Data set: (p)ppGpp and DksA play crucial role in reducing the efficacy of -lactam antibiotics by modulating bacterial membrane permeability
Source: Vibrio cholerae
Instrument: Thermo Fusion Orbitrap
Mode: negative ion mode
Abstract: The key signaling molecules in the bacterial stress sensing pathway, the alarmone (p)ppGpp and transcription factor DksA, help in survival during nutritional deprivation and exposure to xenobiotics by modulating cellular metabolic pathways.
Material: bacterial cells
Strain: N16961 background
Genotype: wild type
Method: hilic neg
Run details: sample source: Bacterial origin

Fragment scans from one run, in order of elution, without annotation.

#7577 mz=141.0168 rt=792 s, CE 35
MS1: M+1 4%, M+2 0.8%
<pre>
(59.014 999)
</pre>

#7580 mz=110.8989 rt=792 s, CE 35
<pre>
(58.666 989)
(72.366 956)
(79.290 891)
(92.577 999)
</pre>

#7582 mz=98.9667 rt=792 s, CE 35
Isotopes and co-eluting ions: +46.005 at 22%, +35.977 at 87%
<pre>
(59.013 494)
(60.993 999)
(62.715 310)
(83.808 266)
</pre>

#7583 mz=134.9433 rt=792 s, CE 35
<pre>
(59.013 999)
(65.001 273)
(99.925 533)
(107.113 380)
</pre>

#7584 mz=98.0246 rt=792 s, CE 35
<pre>
(53.977 725)
(61.796 668)
(64.358 759)
(68.770 729)
(70.411 791)
(86.675 999)
(91.869 742)
(96.164 740)
</pre>

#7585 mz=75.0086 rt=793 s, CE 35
<pre>
(51.630 355)
(57.789 424)
(75.008 999)
</pre>

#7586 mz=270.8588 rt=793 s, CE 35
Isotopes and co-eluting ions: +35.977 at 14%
<pre>
(59.013 999)
(67.050 705)
(86.115 630)
(86.980 749)
(100.076 780)
(126.926 719)
(159.011 845)
(194.826 703)
(207.828 700)
(260.917 755)
</pre>

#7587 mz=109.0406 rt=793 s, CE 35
<pre>
(73.874 805)
(79.941 999)
(93.051 964)
(98.073 747)
</pre>

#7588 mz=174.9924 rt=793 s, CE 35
<pre>
(52.489 194)
(53.330 218)
(54.238 199)
(59.014 999)
(64.676 181)
(72.835 193)
(114.637 198)
(142.625 234)
(151.699 199)
(159.877 220)
(159.956 201)
</pre>

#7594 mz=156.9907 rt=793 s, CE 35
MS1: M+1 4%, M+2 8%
<pre>
(59.014 999)
</pre>

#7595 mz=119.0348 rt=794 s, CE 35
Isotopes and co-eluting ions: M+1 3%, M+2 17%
<pre>
(59.014 999)
</pre>

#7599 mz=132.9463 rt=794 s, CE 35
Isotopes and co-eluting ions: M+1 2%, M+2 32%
<pre>
(59.014 999)
(61.092 145)
(63.938 136)
(71.013 129)
</pre>

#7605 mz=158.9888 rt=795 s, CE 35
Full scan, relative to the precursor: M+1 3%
<pre>
(59.013 999)
(60.017 35)
(61.018 35)
</pre>

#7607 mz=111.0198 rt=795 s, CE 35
<pre>
(81.920 764)
(92.986 759)
(107.861 707)
(111.019 999)
</pre>

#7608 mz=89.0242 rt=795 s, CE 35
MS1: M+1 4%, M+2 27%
<pre>
(50.586 482)
(57.628 554)
(59.691 519)
(71.861 493)
(87.472 471)
(89.024 999)
</pre>

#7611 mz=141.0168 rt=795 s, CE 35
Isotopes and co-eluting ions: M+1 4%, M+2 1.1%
<pre>
(59.014 999)
(78.918 27)
</pre>

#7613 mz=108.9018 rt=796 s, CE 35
<pre>
(51.666 881)
(57.677 797)
(64.748 999)
(67.693 819)
(73.797 899)
(89.966 854)
(100.982 886)
</pre>

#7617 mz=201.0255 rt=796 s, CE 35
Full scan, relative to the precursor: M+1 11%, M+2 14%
<pre>
(56.031 100)
(59.014 999)
(109.017 101)
(136.999 115)
</pre>

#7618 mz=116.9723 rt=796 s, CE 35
<pre>
(59.013 999)
(73.029 467)
(88.062 280)
(99.925 368)
(107.098 315)
</pre>

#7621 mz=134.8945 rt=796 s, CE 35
<pre>
(59.013 818)
(99.925 345)
(115.028 302)
(134.894 999)
</pre>

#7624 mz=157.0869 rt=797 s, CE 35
<pre>
(59.014 999)
</pre>

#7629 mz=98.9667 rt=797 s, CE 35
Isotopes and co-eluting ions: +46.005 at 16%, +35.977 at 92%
<pre>
(52.036 202)
(59.013 570)
(60.993 999)
(77.096 232)
</pre>

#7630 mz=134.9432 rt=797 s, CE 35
<pre>
(58.059 462)
(59.013 906)
(99.925 999)
(107.036 584)
</pre>

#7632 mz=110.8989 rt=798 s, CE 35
<pre>
(53.307 939)
(59.100 796)
(60.504 894)
(60.510 881)
(63.188 966)
(64.250 893)
(95.460 914)
(96.021 999)
(96.061 869)
(100.533 949)
(105.548 931)
</pre>

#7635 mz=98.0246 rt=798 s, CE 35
<pre>
(55.676 938)
(58.050 942)
(65.391 807)
(69.741 890)
(71.986 924)
(72.193 849)
(84.377 919)
(87.938 916)
(93.186 999)
</pre>

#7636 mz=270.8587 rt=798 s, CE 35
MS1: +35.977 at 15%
<pre>
(59.013 999)
(99.015 859)
(103.033 762)
(128.857 909)
(257.719 822)
</pre>

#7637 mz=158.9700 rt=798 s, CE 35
<pre>
(59.014 999)
(60.017 27)
(61.018 58)
</pre>

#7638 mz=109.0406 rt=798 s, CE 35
<pre>
(53.040 577)
(60.003 739)
(67.030 999)
(109.040 718)
</pre>

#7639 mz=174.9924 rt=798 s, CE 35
<pre>
(50.857 179)
(53.617 167)
(53.986 177)
(59.013 999)
(61.474 182)
(63.430 194)
(79.852 193)
(81.183 173)
(86.621 180)
(87.855 175)
(90.135 200)
(97.278 192)
(135.997 215)
</pre>

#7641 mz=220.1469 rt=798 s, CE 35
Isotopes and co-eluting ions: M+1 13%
<pre>
(78.918 334)
(183.977 342)
(205.123 525)
(220.147 999)
</pre>

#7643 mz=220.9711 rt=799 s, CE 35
<pre>
(59.013 999)
(63.068 318)
(66.962 338)
(79.887 323)
(104.862 315)
</pre>

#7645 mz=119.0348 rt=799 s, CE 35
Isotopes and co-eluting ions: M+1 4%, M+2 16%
<pre>
(59.014 999)
</pre>

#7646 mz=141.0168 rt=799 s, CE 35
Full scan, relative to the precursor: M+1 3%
<pre>
(59.014 999)
</pre>

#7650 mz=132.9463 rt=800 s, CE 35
<pre>
(51.012 155)
(57.921 163)
(59.013 999)
(115.143 174)
(117.996 161)
</pre>

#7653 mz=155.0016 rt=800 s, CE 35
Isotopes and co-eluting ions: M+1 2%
<pre>
(59.014 999)
(76.970 21)
</pre>

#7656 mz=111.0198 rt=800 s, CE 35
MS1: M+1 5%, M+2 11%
<pre>
(68.025 591)
(100.097 519)
(106.963 458)
(111.019 999)
</pre>

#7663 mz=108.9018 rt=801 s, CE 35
<pre>
(62.747 869)
(78.271 999)
(90.460 857)
</pre>

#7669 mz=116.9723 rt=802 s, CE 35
<pre>
(59.013 999)
(65.948 255)
(73.029 414)
(73.969 254)
(75.008 309)
(99.925 566)
</pre>

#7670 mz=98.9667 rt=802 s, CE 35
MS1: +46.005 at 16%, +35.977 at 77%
<pre>
(53.930 175)
(59.013 448)
(60.993 999)
</pre>

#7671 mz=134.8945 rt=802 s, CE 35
<pre>
(50.072 193)
(59.013 332)
(60.020 174)
(99.925 499)
(107.082 192)
(134.894 999)
</pre>

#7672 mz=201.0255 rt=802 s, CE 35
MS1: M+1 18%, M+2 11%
<pre>
(59.014 999)
(68.338 93)
(69.439 93)
(72.928 93)
(77.138 109)
(85.658 97)
(87.875 105)
(104.820 104)
(117.422 103)
(136.316 109)
(163.609 113)
</pre>

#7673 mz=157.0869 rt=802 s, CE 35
<pre>
(59.014 999)
</pre>

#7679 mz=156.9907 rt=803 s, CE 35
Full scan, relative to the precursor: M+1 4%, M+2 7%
<pre>
(59.014 999)
</pre>

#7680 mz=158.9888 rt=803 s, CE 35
<pre>
(59.014 999)
(61.018 70)
</pre>

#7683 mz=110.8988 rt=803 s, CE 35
<pre>
(63.214 960)
(69.187 999)
</pre>

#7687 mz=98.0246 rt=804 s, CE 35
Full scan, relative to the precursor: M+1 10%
<pre>
(71.317 800)
(93.025 771)
(95.158 999)
</pre>

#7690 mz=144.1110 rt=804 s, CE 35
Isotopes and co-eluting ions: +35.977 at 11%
<pre>
(51.200 414)
(59.424 374)
(61.988 999)
(62.575 396)
(74.185 383)
</pre>

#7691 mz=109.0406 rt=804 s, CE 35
<pre>
(50.285 791)
(53.858 999)
(55.612 932)
(60.579 827)
</pre>

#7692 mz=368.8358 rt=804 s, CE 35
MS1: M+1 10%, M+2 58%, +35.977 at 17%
<pre>
(53.053 661)
(76.104 508)
(96.015 575)
(100.872 487)
(127.860 533)
(132.946 999)
(189.840 674)
(194.022 495)
(216.922 521)
(278.035 490)
</pre>

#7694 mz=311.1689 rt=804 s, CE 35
<pre>
(59.013 499)
(106.890 142)
(111.027 172)
(146.930 151)
(149.983 173)
(150.109 132)
(183.011 324)
(311.168 999)
</pre>

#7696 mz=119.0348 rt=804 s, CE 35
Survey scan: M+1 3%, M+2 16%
<pre>
(59.014 999)
</pre>

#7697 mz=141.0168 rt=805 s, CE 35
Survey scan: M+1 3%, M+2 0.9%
<pre>
(59.014 999)
</pre>

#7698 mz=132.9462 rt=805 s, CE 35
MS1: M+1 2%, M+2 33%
<pre>
(59.014 999)
(71.013 201)
(85.019 173)
(93.125 186)
</pre>

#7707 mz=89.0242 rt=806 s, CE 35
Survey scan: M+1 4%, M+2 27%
<pre>
(60.380 391)
(89.024 999)
</pre>

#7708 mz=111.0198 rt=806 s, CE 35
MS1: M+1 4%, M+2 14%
<pre>
(50.810 508)
(56.711 480)
(111.020 999)
</pre>

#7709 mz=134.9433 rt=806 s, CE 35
<pre>
(59.013 942)
(99.925 999)
</pre>

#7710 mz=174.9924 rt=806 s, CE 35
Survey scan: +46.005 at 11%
<pre>
(50.671 208)
(50.735 181)
(59.014 999)
(60.881 220)
(66.234 214)
(71.455 190)
(75.708 212)
(75.815 190)
(86.552 204)
(102.632 208)
(104.754 197)
(140.404 214)
(173.277 233)
</pre>

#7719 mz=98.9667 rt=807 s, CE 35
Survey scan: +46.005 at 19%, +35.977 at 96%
<pre>
(55.685 239)
(58.467 249)
(60.993 999)
(83.420 217)
</pre>

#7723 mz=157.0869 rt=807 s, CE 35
<pre>
(59.014 999)
</pre>

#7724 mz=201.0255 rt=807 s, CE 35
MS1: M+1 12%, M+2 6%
<pre>
(59.014 999)
(92.952 146)
(101.917 112)
(117.136 125)
(117.141 110)
(157.799 103)
</pre>

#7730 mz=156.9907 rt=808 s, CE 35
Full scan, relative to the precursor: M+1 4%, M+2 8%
<pre>
(59.014 999)
</pre>

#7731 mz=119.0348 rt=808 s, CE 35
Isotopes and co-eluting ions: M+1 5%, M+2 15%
<pre>
(59.014 999)
</pre>

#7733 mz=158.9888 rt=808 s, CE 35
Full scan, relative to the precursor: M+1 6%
<pre>
(59.014 999)
(60.017 31)
(61.018 56)
</pre>

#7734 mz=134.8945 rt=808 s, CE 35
<pre>
(58.965 181)
(59.013 442)
(82.101 212)
(86.945 203)
(92.064 209)
(99.925 556)
(124.037 227)
(134.894 999)
</pre>

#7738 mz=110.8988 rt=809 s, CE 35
<pre>
(72.939 839)
(87.057 931)
(88.896 996)
(92.069 999)
(99.132 875)
</pre>

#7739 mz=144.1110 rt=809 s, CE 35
<pre>
(50.033 514)
(60.017 518)
(61.988 999)
(79.909 550)
(123.986 556)
</pre>

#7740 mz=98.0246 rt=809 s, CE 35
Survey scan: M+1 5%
<pre>
(55.955 950)
(83.839 847)
(84.498 795)
(88.914 999)
(88.940 906)
</pre>

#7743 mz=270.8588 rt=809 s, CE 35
<pre>
(53.501 754)
(53.717 999)
(55.736 703)
(55.783 744)
(70.968 820)
(83.753 746)
(102.453 811)
(117.941 796)
(131.987 928)
(160.451 771)
(200.317 865)
</pre>

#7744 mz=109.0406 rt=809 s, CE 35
<pre>
(55.851 911)
(72.321 869)
(86.123 864)
(96.209 946)
(96.260 824)
(97.502 894)
(97.681 881)
(99.916 999)
(104.832 877)
</pre>

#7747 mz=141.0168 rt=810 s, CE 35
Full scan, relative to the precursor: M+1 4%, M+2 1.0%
<pre>
(59.013 999)
</pre>

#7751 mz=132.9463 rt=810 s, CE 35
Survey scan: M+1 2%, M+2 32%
<pre>
(59.013 999)
(60.944 141)
(66.055 156)
(112.135 126)
</pre>

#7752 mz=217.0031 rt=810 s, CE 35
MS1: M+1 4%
<pre>
(51.346 50)
(59.014 999)
(73.600 48)
(76.911 55)
(77.419 59)
(82.733 45)
(89.568 55)
(91.649 45)
(124.661 54)
(138.553 48)
(162.413 53)
(172.586 50)
(173.555 218)
(174.992 335)
</pre>

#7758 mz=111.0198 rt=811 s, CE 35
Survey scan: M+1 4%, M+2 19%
<pre>
(51.949 646)
(52.276 518)
(56.274 506)
(83.672 516)
(96.171 461)
(105.234 534)
(111.019 999)
</pre>

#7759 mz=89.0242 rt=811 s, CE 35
<pre>
(55.663 483)
(65.391 464)
(70.841 496)
(81.400 523)
(89.024 999)
</pre>
